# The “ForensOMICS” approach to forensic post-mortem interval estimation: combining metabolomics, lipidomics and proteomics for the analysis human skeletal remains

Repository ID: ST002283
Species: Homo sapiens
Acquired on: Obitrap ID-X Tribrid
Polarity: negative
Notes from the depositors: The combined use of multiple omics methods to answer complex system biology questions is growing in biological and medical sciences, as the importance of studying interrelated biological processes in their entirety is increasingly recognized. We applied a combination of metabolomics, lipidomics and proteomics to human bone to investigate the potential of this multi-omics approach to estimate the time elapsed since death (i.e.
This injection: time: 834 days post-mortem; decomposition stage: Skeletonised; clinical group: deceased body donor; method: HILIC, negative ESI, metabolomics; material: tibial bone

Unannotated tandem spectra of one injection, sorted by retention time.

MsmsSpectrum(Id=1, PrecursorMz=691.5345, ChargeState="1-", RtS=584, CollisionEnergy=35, msms=[(117.8710, 2), (302.2613, 2), (390.3730, 4), (392.2351, 2), (627.5137, 3), (628.5209, 64), (646.5311, 100), (646.6087, 13), (668.1332, 2)])

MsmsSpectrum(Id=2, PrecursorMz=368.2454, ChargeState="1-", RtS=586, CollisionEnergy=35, msms=[(63.9657, 46), (64.9109, 42), (199.0441, 51), (224.0760, 96), (296.0970, 90), (324.0915, 100)])

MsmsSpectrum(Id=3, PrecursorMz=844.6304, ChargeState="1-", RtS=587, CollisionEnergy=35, msms=[(92.9163, 33), (99.9416, 38), (105.9568, 44), (109.8576, 42), (149.1012, 50), (152.9515, 64), (156.8510, 59), (255.1819, 78), (266.1096, 68), (307.2937, 69), (322.7338, 98), (364.8576, 69), (449.1371, 71), (548.5408, 69), (619.3511, 100)])

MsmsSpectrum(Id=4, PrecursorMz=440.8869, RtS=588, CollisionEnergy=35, msms=[(126.0983, 4), (146.9604, 40), (174.9552, 100), (195.9801, 5), (235.1032, 4), (254.2837, 5), (269.8503, 5), (304.9125, 92)])

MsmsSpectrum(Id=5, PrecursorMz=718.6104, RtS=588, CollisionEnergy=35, msms=[(108.9747, 47), (174.9563, 100), (199.0521, 39), (378.9202, 50), (431.1123, 50), (671.2477, 53), (682.6304, 93), (718.6176, 57)])

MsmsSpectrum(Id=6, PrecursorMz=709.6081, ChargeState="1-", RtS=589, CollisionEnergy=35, msms=[(131.8752, 81), (144.8118, 76), (149.8295, 87), (150.0996, 78), (153.1491, 79), (262.1185, 74), (463.4808, 81), (468.8073, 85), (648.1920, 100), (697.4386, 96)])

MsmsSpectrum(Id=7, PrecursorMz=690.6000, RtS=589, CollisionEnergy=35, msms=[(104.1358, 35), (114.8908, 34), (148.1061, 33), (159.1168, 35), (165.1445, 38), (165.2154, 38), (189.1744, 31), (190.7977, 37), (405.9183, 38), (419.2021, 38), (434.7545, 34), (554.3323, 41), (614.5850, 100), (644.3881, 51)])

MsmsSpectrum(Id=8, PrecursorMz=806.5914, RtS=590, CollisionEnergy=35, msms=[(100.9327, 20), (115.9197, 11), (158.9743, 24), (610.5096, 4), (627.5177, 29), (628.5203, 100), (760.6165, 67)])

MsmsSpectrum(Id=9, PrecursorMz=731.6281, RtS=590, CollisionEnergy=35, msms=[(84.0090, 29), (157.1893, 13), (254.1421, 14), (272.7507, 12), (307.6663, 14), (328.7040, 17), (462.2877, 36), (463.2900, 54), (484.9458, 16), (499.3004, 12), (508.0217, 12), (523.3219, 12), (537.4791, 15), (547.7331, 12), (552.3383, 23), (553.3401, 75), (595.3889, 54), (646.6125, 29), (685.4385, 100)])

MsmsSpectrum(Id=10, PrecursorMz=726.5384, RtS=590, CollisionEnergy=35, msms=[(88.0926, 45), (112.9856, 100), (271.3360, 48), (485.5679, 53), (554.5491, 47), (594.3860, 49), (702.5233, 47)])

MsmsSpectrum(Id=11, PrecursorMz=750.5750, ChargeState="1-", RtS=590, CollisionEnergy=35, msms=[(92.9432, 14), (94.8611, 16), (99.0926, 17), (102.9561, 100), (144.1110, 26), (181.1037, 26), (243.7535, 29), (308.3136, 33), (325.7668, 33), (402.8648, 31), (425.6835, 42), (433.4039, 31), (553.1906, 31)])

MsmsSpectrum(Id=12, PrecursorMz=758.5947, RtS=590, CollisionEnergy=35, msms=[(110.9751, 100), (125.9039, 7), (142.9243, 7), (148.8909, 8), (152.1129, 9), (165.1043, 11), (223.0868, 9), (284.1588, 10), (580.3589, 13), (683.1828, 11), (712.4636, 15), (712.6390, 14)])

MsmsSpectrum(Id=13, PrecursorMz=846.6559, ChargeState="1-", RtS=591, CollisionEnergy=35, msms=[(92.9642, 15), (109.8810, 16), (119.1432, 19), (141.1100, 20), (213.8701, 29), (260.2358, 25), (303.2441, 34), (331.8038, 25), (529.1819, 28), (541.8026, 31), (568.9636, 28), (611.9081, 31), (800.6750, 75), (846.6548, 100)])

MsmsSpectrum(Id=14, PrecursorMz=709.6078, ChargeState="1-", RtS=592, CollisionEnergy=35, msms=[(135.1304, 77), (168.1795, 74), (225.9007, 76), (453.2029, 88), (503.9896, 81), (663.6146, 96), (676.6371, 100)])

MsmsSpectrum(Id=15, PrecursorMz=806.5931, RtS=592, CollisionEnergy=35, msms=[(100.9329, 14), (115.9200, 10), (158.9745, 18), (610.5114, 3), (627.5184, 26), (628.5211, 100), (742.6063, 2), (760.6172, 61)])

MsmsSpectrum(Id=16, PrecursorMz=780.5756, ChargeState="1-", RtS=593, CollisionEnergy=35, msms=[(100.9329, 69), (102.0859, 4), (103.9729, 3), (104.9232, 3), (114.0356, 4), (115.9200, 33), (131.9306, 5), (146.1582, 5), (158.9745, 100), (174.1069, 6), (174.9555, 9), (186.7782, 6), (242.9754, 6), (287.9207, 6), (304.9124, 16), (398.9266, 7), (407.0034, 6), (674.6740, 7), (719.4982, 7)])

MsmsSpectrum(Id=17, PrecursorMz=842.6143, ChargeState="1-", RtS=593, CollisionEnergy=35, msms=[(100.9329, 53), (102.8534, 8), (115.9200, 21), (158.9746, 45), (185.7966, 11), (325.8047, 15), (373.6837, 14), (407.1403, 13), (451.3237, 15), (778.5475, 34), (796.5602, 100), (837.3253, 16)])

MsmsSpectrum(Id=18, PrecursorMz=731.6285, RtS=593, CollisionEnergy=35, msms=[(84.0090, 17), (248.1924, 8), (287.9286, 9), (306.3145, 10), (384.3568, 15), (390.3748, 10), (447.2800, 12), (462.2873, 27), (463.2897, 59), (537.2058, 9), (552.3378, 13), (553.3405, 36), (595.3874, 46), (646.6161, 24), (684.6427, 11), (685.4378, 83), (685.6472, 100)])

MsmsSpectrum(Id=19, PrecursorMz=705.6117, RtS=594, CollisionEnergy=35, msms=[(82.9541, 46), (84.0091, 100), (110.0199, 31), (204.2249, 34), (256.7179, 35), (296.8846, 30), (322.8833, 35), (447.8318, 37), (449.0807, 33), (620.5959, 70)])

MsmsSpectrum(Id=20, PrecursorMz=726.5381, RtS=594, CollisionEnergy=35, msms=[(112.9857, 100), (136.0228, 30), (378.3424, 34), (395.7105, 38), (465.0061, 38), (517.0959, 41)])

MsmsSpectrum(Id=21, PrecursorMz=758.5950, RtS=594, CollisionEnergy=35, msms=[(110.9751, 100), (123.1614, 17), (213.0954, 27), (538.9570, 23), (599.7914, 23), (708.6503, 27), (712.4562, 41)])

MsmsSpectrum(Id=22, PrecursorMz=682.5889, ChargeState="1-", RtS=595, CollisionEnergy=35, msms=[(337.3462, 22), (383.3503, 36), (418.7090, 12), (421.4735, 14), (551.8478, 15), (682.5846, 100)])

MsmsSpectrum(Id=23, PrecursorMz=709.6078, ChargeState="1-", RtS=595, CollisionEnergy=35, msms=[(112.9855, 100), (149.1400, 64), (174.8221, 49), (202.9674, 50), (204.1111, 56), (208.1410, 50), (358.0444, 57), (360.0467, 60), (515.1595, 54), (549.3958, 50)])

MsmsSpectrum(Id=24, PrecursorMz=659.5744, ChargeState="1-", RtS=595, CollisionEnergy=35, msms=[(91.9013, 7), (96.0458, 7), (153.9403, 7), (333.9139, 7), (336.8822, 7), (342.9648, 8), (375.2369, 11), (376.2394, 17), (377.1602, 7), (463.2860, 27), (480.2957, 42), (481.2979, 100), (613.3945, 79), (659.5741, 18)])

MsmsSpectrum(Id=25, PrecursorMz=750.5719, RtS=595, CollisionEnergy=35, msms=[(87.9932, 34), (93.0311, 37), (94.9778, 35), (102.9563, 100), (118.8366, 46), (128.9945, 46), (144.8941, 58), (167.8646, 57), (192.2043, 62), (192.8643, 62), (206.7564, 70), (219.0751, 66), (246.0206, 71), (284.1536, 66), (477.1545, 77), (583.0279, 84), (679.1562, 70)])

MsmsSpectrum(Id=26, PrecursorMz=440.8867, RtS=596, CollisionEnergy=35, msms=[(121.1147, 4), (146.9603, 31), (174.9551, 100), (263.9881, 4), (304.9124, 92), (309.7788, 4), (373.3602, 4), (421.0186, 4)])

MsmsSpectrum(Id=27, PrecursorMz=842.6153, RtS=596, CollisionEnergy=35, msms=[(98.0266, 12), (100.9331, 25), (112.9847, 19), (115.9202, 19), (128.0096, 18), (144.8341, 17), (153.9637, 18), (158.9742, 25), (176.2201, 19), (176.7820, 20), (177.7879, 21), (195.0202, 20), (416.7330, 30), (427.8042, 26), (431.0432, 22), (706.4978, 42), (778.5439, 67), (796.5592, 100)])

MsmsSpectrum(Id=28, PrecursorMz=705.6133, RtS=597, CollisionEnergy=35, msms=[(116.8869, 39), (119.8918, 45), (248.8194, 52), (357.8270, 49), (372.7465, 48), (497.9730, 45), (517.4464, 55), (620.6002, 100)])

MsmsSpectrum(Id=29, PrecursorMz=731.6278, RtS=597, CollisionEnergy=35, msms=[(112.9598, 7), (128.9409, 7), (129.0456, 8), (182.0940, 10), (224.2238, 7), (240.7439, 8), (326.1979, 9), (368.0932, 8), (379.6582, 8), (389.6654, 10), (416.4040, 7), (443.2925, 8), (462.2879, 21), (463.2902, 41), (527.8497, 10), (552.3354, 14), (553.3405, 81), (594.3831, 10), (595.3881, 59), (646.6126, 11), (685.4385, 100), (685.6483, 33)])

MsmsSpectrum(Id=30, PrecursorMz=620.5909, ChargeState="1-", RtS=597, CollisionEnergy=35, msms=[(125.9320, 74), (140.0406, 86), (181.0352, 98), (266.2366, 85), (357.0631, 99), (365.2198, 100), (425.6528, 85), (620.5967, 93)])

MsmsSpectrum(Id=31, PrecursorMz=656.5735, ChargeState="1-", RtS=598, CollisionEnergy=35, msms=[(107.9876, 21), (115.8437, 20), (134.8639, 24), (178.0776, 24), (189.8836, 22), (222.0675, 19), (248.9584, 21), (272.2770, 26), (283.8407, 23), (386.3162, 26), (521.9433, 25), (578.5724, 21), (656.5746, 100)])

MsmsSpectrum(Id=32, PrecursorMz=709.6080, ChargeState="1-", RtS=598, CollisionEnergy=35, msms=[(86.9797, 91), (92.0970, 95), (129.8337, 100), (253.1156, 90)])

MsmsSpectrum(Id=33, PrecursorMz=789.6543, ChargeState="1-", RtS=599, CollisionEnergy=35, msms=[(87.9515, 30), (103.0183, 37), (114.0296, 40), (120.0845, 43), (216.1313, 59), (411.3601, 100), (448.9063, 71), (451.2548, 69), (507.0376, 70), (538.3451, 79), (726.6559, 83)])

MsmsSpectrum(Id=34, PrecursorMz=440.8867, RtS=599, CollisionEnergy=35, msms=[(137.0319, 3), (146.9603, 31), (157.9453, 3), (174.9552, 100), (187.8404, 4), (264.1497, 4), (290.0811, 4), (304.9125, 84), (361.6906, 4)])

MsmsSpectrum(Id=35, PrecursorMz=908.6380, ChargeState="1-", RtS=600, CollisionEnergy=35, msms=[(112.9849, 100), (168.9230, 12), (180.9718, 25), (186.9178, 12), (211.0666, 13), (449.9472, 13), (505.3576, 14), (726.6609, 40)])

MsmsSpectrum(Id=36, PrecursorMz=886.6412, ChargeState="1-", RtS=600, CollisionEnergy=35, msms=[(100.9330, 59), (115.9200, 44), (126.0313, 14), (136.1421, 14), (137.8452, 18), (138.0766, 15), (158.9745, 100), (199.9197, 21), (234.9350, 21), (665.8418, 19), (723.5102, 26), (773.6212, 21), (787.8323, 23), (794.6340, 35), (822.5865, 33), (829.4989, 26), (883.4408, 21)])

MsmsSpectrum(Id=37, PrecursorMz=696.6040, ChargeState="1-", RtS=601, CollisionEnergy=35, msms=[(122.0623, 57), (164.9263, 63), (201.0865, 59), (223.1653, 67), (274.9276, 61), (288.9349, 100), (394.0110, 65), (396.8264, 67), (644.3763, 63)])

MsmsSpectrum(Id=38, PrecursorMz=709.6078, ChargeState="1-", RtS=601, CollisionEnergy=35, msms=[(112.9855, 100), (127.1562, 43), (161.0203, 42), (165.1744, 45), (187.0618, 47), (313.0057, 55), (391.1443, 47)])

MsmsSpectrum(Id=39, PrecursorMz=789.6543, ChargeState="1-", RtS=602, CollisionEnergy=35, msms=[(103.8769, 49), (105.1300, 53), (121.8588, 54), (133.0414, 70), (137.8457, 89), (228.1143, 87), (425.3785, 96), (484.3875, 100)])

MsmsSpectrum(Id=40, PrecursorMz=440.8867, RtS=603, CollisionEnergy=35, msms=[(122.8618, 4), (146.9603, 30), (174.9551, 100), (246.2990, 4), (304.9125, 85), (305.2627, 4), (306.0834, 5)])

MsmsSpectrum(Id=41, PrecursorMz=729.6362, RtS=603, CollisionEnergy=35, msms=[(126.8587, 46), (374.0553, 51), (401.3500, 46), (437.8160, 49), (568.3241, 48), (618.5891, 55), (683.6414, 100)])

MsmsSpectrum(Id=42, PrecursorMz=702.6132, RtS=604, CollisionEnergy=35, msms=[(89.0160, 25), (272.2535, 30), (294.8853, 39), (304.9145, 54), (343.8805, 27), (472.4435, 32), (702.6172, 100)])

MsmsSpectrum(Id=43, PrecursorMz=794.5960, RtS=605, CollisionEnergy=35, msms=[(93.0326, 37), (100.9329, 81), (111.9057, 46), (119.0337, 52), (150.0369, 58), (183.8875, 67), (299.0295, 80), (330.0295, 78), (413.1546, 94), (483.0956, 76), (597.0634, 85), (608.4670, 89), (658.5609, 86), (742.1132, 100), (779.9159, 89)])

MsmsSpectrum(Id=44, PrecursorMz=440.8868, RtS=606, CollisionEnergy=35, msms=[(72.0447, 4), (72.9532, 3), (115.9782, 4), (136.0036, 4), (145.8098, 4), (146.9604, 38), (154.8487, 4), (174.9552, 100), (248.9226, 4), (304.9126, 91), (341.0124, 4)])

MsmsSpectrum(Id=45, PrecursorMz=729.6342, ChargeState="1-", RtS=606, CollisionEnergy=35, msms=[(119.0260, 84), (129.9930, 86), (139.1567, 79), (227.2260, 79), (341.9512, 81), (350.7934, 87), (375.1810, 87), (408.2355, 91), (505.1188, 100), (554.4171, 95)])

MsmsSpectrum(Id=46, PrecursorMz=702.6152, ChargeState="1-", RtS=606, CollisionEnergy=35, msms=[(181.1337, 41), (242.1635, 35), (255.2158, 100), (275.0869, 44), (297.6754, 49), (382.0595, 50), (666.6447, 60)])

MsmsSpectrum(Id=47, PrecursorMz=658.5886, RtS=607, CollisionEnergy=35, msms=[(84.8856, 4), (128.9597, 3), (168.1119, 3), (235.2173, 3), (259.9341, 4), (375.2383, 11), (390.8801, 4), (462.2848, 18), (480.2955, 100), (562.4434, 3), (594.3832, 4), (612.3918, 60), (618.7955, 5), (658.5888, 7)])

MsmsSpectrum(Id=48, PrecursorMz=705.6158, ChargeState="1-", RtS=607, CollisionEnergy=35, msms=[(107.4172, 8), (122.4954, 8), (127.5993, 7), (156.3988, 7), (173.4075, 100), (376.6448, 8), (406.5092, 9), (453.5176, 8), (705.6223, 50)])

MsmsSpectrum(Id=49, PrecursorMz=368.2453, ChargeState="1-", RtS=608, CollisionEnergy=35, msms=[(104.9255, 39), (174.0147, 32), (199.0449, 54), (224.0765, 79), (262.9073, 36), (271.1762, 31), (281.9561, 37), (296.0959, 100), (298.1244, 44), (298.8723, 42), (324.0921, 73)])

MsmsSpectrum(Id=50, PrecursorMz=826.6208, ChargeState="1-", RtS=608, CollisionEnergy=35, msms=[(100.9329, 73), (115.9200, 47), (123.1479, 9), (144.1252, 11), (155.8682, 13), (158.1311, 11), (158.9747, 100), (303.3158, 13), (409.2536, 14), (438.2951, 17), (660.5621, 14), (664.4422, 15), (780.5341, 18)])

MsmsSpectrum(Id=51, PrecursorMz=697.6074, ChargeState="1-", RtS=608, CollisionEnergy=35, msms=[(133.9073, 95), (161.1136, 84), (221.2151, 100)])

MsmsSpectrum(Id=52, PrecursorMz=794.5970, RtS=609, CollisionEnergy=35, msms=[(100.9329, 85), (100.9360, 11), (108.9451, 13), (115.9200, 47), (140.9321, 19), (158.9746, 100), (162.0167, 17), (162.1628, 19), (306.1490, 24), (308.6664, 25), (408.7226, 24), (726.5212, 26)])

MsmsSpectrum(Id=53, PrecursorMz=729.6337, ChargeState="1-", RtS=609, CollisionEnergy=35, msms=[(125.9531, 4), (164.0361, 5), (170.1071, 5), (201.0373, 5), (226.2365, 5), (262.3058, 5), (462.2843, 6), (464.2832, 9), (554.3372, 19), (596.3823, 12), (648.0233, 6), (686.4306, 25), (696.6484, 100), (696.7138, 7)])

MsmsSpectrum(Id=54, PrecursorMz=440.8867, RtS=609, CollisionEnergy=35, msms=[(86.0736, 3), (120.9310, 3), (146.9603, 28), (156.8998, 3), (174.9552, 100), (204.0527, 4), (289.3423, 3), (304.9126, 88)])

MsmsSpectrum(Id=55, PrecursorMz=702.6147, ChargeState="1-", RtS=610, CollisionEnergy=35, msms=[(115.9475, 4), (126.9456, 4), (174.9559, 7), (226.1403, 5), (304.9148, 7), (342.0557, 5), (409.7538, 5), (429.6538, 5), (540.2350, 5), (666.6360, 11), (702.6191, 100)])

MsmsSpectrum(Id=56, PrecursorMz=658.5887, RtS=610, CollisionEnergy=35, msms=[(121.8524, 3), (136.0754, 4), (155.0972, 3), (183.9335, 3), (193.1593, 3), (209.8020, 3), (280.0602, 3), (305.7495, 3), (332.2781, 3), (349.8286, 3), (352.3329, 3), (375.2376, 15), (462.2849, 14), (480.2951, 100), (513.8749, 3), (612.3918, 73)])

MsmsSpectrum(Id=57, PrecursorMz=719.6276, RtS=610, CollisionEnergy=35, msms=[(84.0091, 23), (113.0546, 16), (118.0910, 16), (135.8314, 17), (174.9561, 21), (407.2066, 18), (567.4257, 22), (627.5228, 80), (634.6180, 21), (655.5565, 33), (673.3635, 28), (673.5659, 100)])

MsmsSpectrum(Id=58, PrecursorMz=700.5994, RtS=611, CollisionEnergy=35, msms=[(138.1515, 18), (291.1332, 19), (304.9153, 27), (372.0726, 18), (522.3443, 33), (654.5662, 22), (664.6261, 62), (700.6045, 100)])

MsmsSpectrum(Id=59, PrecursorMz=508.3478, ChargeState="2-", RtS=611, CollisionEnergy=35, msms=[(146.9601, 6), (147.2865, 4), (147.2968, 6), (147.3053, 6), (147.3160, 11), (147.3249, 5), (147.3339, 4), (173.4033, 21), (173.4124, 4), (174.9550, 64), (200.3450, 3), (252.6001, 4), (276.4862, 4), (276.9183, 5), (304.9123, 100), (372.8997, 13), (398.4312, 4), (417.8091, 4), (440.8864, 4), (844.3695, 4), (967.7059, 4), (1005.9318, 4)])

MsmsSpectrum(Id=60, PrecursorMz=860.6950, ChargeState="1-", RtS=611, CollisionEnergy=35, msms=[(94.0185, 2), (191.8056, 5), (296.2565, 9), (364.4169, 5), (513.8384, 5), (796.6810, 9), (814.6901, 100)])
